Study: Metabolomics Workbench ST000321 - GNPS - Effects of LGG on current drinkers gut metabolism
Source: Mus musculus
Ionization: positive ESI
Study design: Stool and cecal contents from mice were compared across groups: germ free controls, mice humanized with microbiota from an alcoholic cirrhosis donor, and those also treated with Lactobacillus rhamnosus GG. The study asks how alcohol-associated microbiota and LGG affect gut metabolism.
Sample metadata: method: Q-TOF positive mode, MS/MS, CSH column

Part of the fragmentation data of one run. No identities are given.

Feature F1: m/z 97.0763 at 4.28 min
40.9130/30.3; 47.8973/9.2; 56.0501/52.6; 69.0412/38.5; 82.0615/16.7; 97.0788/100.0

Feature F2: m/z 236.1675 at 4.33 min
56.0509/100.0; 56.0710/15.5; 83.8658/12.7; 87.0633/34.7; 88.9324/30.1; 115.0556/46.1; 116.9652/99.2; 117.0059/14.8; 133.1267/12.2; 134.0746/22.1; 170.0750/12.8; 178.1172/25.2

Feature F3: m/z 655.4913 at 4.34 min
58.9452/5.2; 59.0585/4.9; 120.9791/6.2; 129.9073/5.6; 138.9095/11.8; 207.1562/5.3; 211.1768/7.1; 211.2520/5.2; 227.1838/6.4; 296.0580/5.3; 301.2095/5.2; 320.2975/5.4; 330.3795/7.3; 355.0330/11.3; 379.6740/5.9; 415.9716/5.2; 439.3784/5.0; 464.9665/5.0; 466.9398/6.6; 540.4261/6.7; 552.1821/5.8; 615.4849/5.4; 616.6995/5.7; 618.0267/5.6; 626.6097/5.2; 637.4707/18.7; 637.5269/8.0; 655.4893/100.0

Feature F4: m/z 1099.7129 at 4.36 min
89.9144/6.2; 106.8960/3.3; 186.0705/10.6; 204.0816/100.0; 204.1681/5.6; 218.0768/3.5; 222.0848/7.3; 274.7708/8.0; 366.1347/15.1; 366.1810/7.3; 439.7573/8.6; 528.1680/4.9; 536.4896/3.7; 554.5295/5.4; 563.4640/6.5; 572.5203/84.8; 615.5886/7.0; 620.3188/19.5; 643.3118/6.4; 712.4678/4.8; 718.5105/3.5; 732.1841/4.0; 734.5828/7.8; 734.7834/3.7; 758.6642/6.7; 873.0366/3.8; 878.5359/3.3; 881.8744/6.8; 892.9050/5.1; 896.6116/8.6; 919.3057/3.9; 1015.4993/3.4; 1019.3817/3.5; 1027.1061/9.6; 1027.1904/5.9; 1063.3923/17.5

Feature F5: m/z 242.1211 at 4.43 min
78.9851/11.6; 93.0618/5.9; 106.0654/100.0; 106.1370/4.3; 120.9769/4.6; 150.0420/9.9; 168.0450/30.9; 170.0748/4.9; 172.9725/6.1; 181.0883/3.8; 186.0474/4.6; 196.0724/18.9; 214.0931/3.8; 242.1208/31.7

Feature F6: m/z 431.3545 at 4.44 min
55.0530/47.4; 59.0473/36.3; 59.0860/11.3; 62.0315/9.8; 71.0868/100.0; 73.9015/9.7; 85.1020/89.6; 88.9658/11.5; 111.1227/11.4; 149.0563/31.3; 151.1507/72.7; 159.1123/16.1; 164.0879/76.5; 165.0883/46.4; 167.0681/47.3; 179.0653/46.9; 179.1088/14.2; 181.0818/15.0; 181.1194/13.9; 183.1271/10.6; 186.0476/37.5; 189.1085/27.0; 193.0839/34.8; 193.1550/17.0; 203.1063/68.6; 203.1573/19.4; 207.0986/54.2; 207.1555/11.3; 277.2265/11.9; 305.2113/27.1; 329.3828/13.7; 387.8041/10.8; 403.2924/10.5; 406.0876/13.9; 406.1630/11.1

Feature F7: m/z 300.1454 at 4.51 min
93.0577/7.8; 93.0738/7.0; 105.9188/3.7; 106.0654/100.0; 106.1406/4.1; 111.0446/7.9; 114.0159/3.1; 135.0896/5.0; 137.0028/6.0; 147.0247/8.7; 149.0440/11.7; 150.9955/3.1; 152.0512/3.9; 163.0305/6.3; 180.0829/4.5; 208.0640/9.4; 236.0880/17.0; 242.0579/11.4; 254.1069/8.6; 270.0876/3.5; 282.1287/18.6; 287.2396/3.1; 300.1451/60.8

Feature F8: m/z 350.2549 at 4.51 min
40.9761/6.0; 56.0492/9.2; 59.0329/55.6; 59.0694/8.6; 63.0423/31.0; 63.0860/5.6; 87.0623/77.2; 89.0408/27.6; 115.0941/100.0; 117.0728/80.9; 143.0904/5.6; 149.0251/8.0; 152.9005/5.8; 169.2167/4.9; 171.1189/32.9; 171.1568/18.1; 198.8313/6.2; 262.7558/4.8; 282.1296/6.1; 310.9399/4.7

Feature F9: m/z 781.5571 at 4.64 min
184.0729/100.0; 185.0775/13.7; 338.1640/4.7; 781.5529/22.6

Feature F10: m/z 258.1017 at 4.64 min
45.0448/7.8; 49.0327/7.1; 73.0595/11.0; 74.0201/4.3; 93.0528/24.2; 95.9496/4.6; 106.0654/100.0; 106.1319/4.6; 122.9263/3.9; 150.0363/10.6; 186.0598/41.1; 186.1164/5.5; 242.0707/5.5; 258.1010/19.0

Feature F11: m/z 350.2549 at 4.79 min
59.0305/28.8; 87.0615/30.7; 89.0432/50.3; 115.0545/22.8; 115.0940/100.0; 115.1259/12.3; 143.0912/17.0; 171.0153/5.2; 171.1204/18.3; 171.1643/8.1; 207.0847/21.5; 267.9485/5.7; 277.7588/12.1; 315.8730/5.4; 341.8624/5.3; 343.0575/9.3

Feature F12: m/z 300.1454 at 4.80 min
89.0572/25.2; 89.1075/4.3; 97.0622/7.9; 106.0654/100.0; 107.0149/7.5; 123.0539/15.6; 123.1531/13.7; 133.0408/8.7; 165.0401/23.5; 168.0457/5.1; 175.0599/22.5; 175.1311/4.7; 185.1070/4.1; 221.0385/4.0; 229.0495/15.9; 236.1004/8.8; 240.0802/5.1; 247.0761/4.5; 252.7923/9.8; 260.1180/3.5; 264.1167/3.5; 282.1269/18.9; 282.1781/4.1; 300.1474/99.7

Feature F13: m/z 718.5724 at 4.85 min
60.0411/3.8; 86.0992/5.5; 184.0711/68.3; 184.1339/6.5; 282.2731/13.3; 300.2926/12.3; 310.2751/4.1; 318.2961/12.9; 358.1986/7.0; 439.5159/5.6; 520.5044/16.6; 535.4893/5.0; 538.5139/61.5; 538.5851/11.8; 538.7043/3.6; 539.5249/6.4; 556.5341/100.0; 556.6849/6.8; 556.7559/3.8; 557.5309/5.3; 700.5708/4.4

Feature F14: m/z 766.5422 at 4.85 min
86.0972/8.3; 90.1000/2.9; 112.0063/2.2; 112.8747/3.0; 123.1170/2.5; 126.8447/2.0; 146.9873/3.4; 147.0132/2.1; 184.0720/56.0; 184.1706/2.4; 421.6808/3.8; 524.3094/3.6; 561.4671/7.6; 583.4624/20.9; 584.4805/2.1; 707.4584/51.8; 707.6955/3.0; 708.4666/3.0; 763.7260/1.9; 766.5400/100.0

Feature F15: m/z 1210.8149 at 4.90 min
68.9606/3.2; 257.1552/3.8; 259.1673/100.0; 259.2798/3.7; 260.1787/6.0; 673.3484/3.3; 674.0356/4.1; 675.3417/3.2; 745.3536/4.9; 783.3453/3.3; 785.4565/7.4; 787.4748/4.4; 837.3755/3.1; 839.4009/12.7; 841.5254/4.3; 895.4664/16.2; 929.5215/4.6; 951.5235/11.3; 989.5631/5.8; 1007.5956/33.8; 1007.7054/6.3; 1063.6483/45.8; 1101.7102/3.6; 1119.7102/21.8; 1175.7620/9.6

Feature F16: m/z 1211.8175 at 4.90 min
203.1011/3.5; 259.1678/100.0; 259.2601/4.5; 260.1685/17.9; 618.2979/3.3; 635.2813/3.1; 729.4097/5.4; 729.4590/3.0; 730.4152/3.8; 783.3308/5.7; 784.3448/3.8; 785.4742/3.3; 839.3981/5.8; 895.3665/3.5; 895.4550/4.4; 896.4581/8.6; 951.4269/4.3; 951.5315/10.7; 952.5180/7.5; 989.5645/3.5; 1007.5698/4.7; 1008.5923/15.1; 1063.6533/11.7; 1064.6414/23.6; 1119.7256/8.3; 1120.7137/17.6; 1176.7764/5.9

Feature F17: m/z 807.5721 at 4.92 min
184.0723/100.0; 185.0776/14.9; 807.5698/51.4

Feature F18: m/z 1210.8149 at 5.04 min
259.1697/100.0; 259.2509/4.7; 260.1664/4.8; 673.3464/6.7; 729.4059/5.3; 749.4175/4.8; 783.3294/4.7; 841.5145/7.0; 951.5044/6.0; 989.5875/3.7; 1007.5817/11.8; 1063.6433/12.3; 1119.6898/8.3

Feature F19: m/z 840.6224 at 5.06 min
184.0728/58.3; 782.5687/100.0; 782.7888/3.7; 783.5693/13.8

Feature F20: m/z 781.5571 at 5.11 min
86.0971/3.5; 146.9819/14.1; 184.0733/100.0; 597.4858/6.9; 598.4868/9.0; 721.4911/4.0; 722.4832/16.4; 781.5523/43.9

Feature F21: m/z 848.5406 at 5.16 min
146.9850/3.8; 575.4991/17.7; 597.4818/6.4; 721.4767/13.9; 780.5507/100.0; 781.5486/8.3

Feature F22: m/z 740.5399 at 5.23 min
69.0707/3.9; 95.0867/3.2; 313.2734/24.1; 599.5045/100.0; 600.4993/4.8; 681.4971/4.9

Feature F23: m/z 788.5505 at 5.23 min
184.0733/24.6; 185.0757/9.6; 186.0745/4.4; 247.2419/3.1; 263.2314/3.6; 603.5323/100.0; 604.5333/11.5

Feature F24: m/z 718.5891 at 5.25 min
83.0913/3.8; 87.1004/3.2; 104.1032/6.9; 124.9971/18.4; 125.0389/3.2; 184.0733/73.3; 185.0765/15.7; 185.1135/4.2; 254.2477/3.9; 266.2960/5.1; 339.2602/3.1; 520.5093/15.2; 538.5190/100.0; 539.5247/5.7; 556.5319/55.1; 556.6362/3.9; 557.5320/4.3; 577.5172/3.3; 700.5854/5.1; 718.5866/15.1

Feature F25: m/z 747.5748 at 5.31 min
184.0731/100.0; 185.0750/15.9; 747.5742/21.2

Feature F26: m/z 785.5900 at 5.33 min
184.0714/100.0; 185.0728/13.5; 785.5886/28.9

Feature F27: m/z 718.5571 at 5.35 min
184.0731/100.0; 576.5083/11.0; 577.5104/32.3

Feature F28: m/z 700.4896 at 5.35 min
69.0736/7.8; 80.0804/3.3; 83.0836/13.3; 83.1194/4.5; 120.9639/17.2; 121.0054/4.6; 123.1136/3.2; 133.0890/9.8; 137.0548/3.6; 164.0047/87.0; 164.1228/4.0; 211.7696/3.6; 216.8992/3.4; 256.1037/3.3; 275.2182/3.3; 283.2681/6.0; 287.3263/4.1; 322.2604/5.0; 331.9947/4.3; 401.2096/11.8; 415.4208/3.4; 440.9003/3.2; 504.8678/3.8; 520.3376/3.3; 522.7286/3.4; 528.4832/5.0; 537.4976/31.0; 549.7948/3.3; 559.4679/40.2; 559.5602/5.5; 618.5405/3.4; 657.4435/80.2; 657.5994/3.2; 659.4223/5.4; 700.4916/100.0

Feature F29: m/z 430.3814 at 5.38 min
57.0681/5.4; 69.0686/7.3; 71.0847/3.0; 97.1020/4.8; 109.0970/4.3; 121.0668/5.4; 136.0866/6.1; 137.0934/5.1; 149.0954/4.9; 164.0850/38.6; 165.0921/100.0; 191.1029/3.7; 311.2944/7.4; 430.3794/57.3

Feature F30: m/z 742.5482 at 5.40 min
184.0727/100.0; 601.5199/54.2; 602.5180/4.2
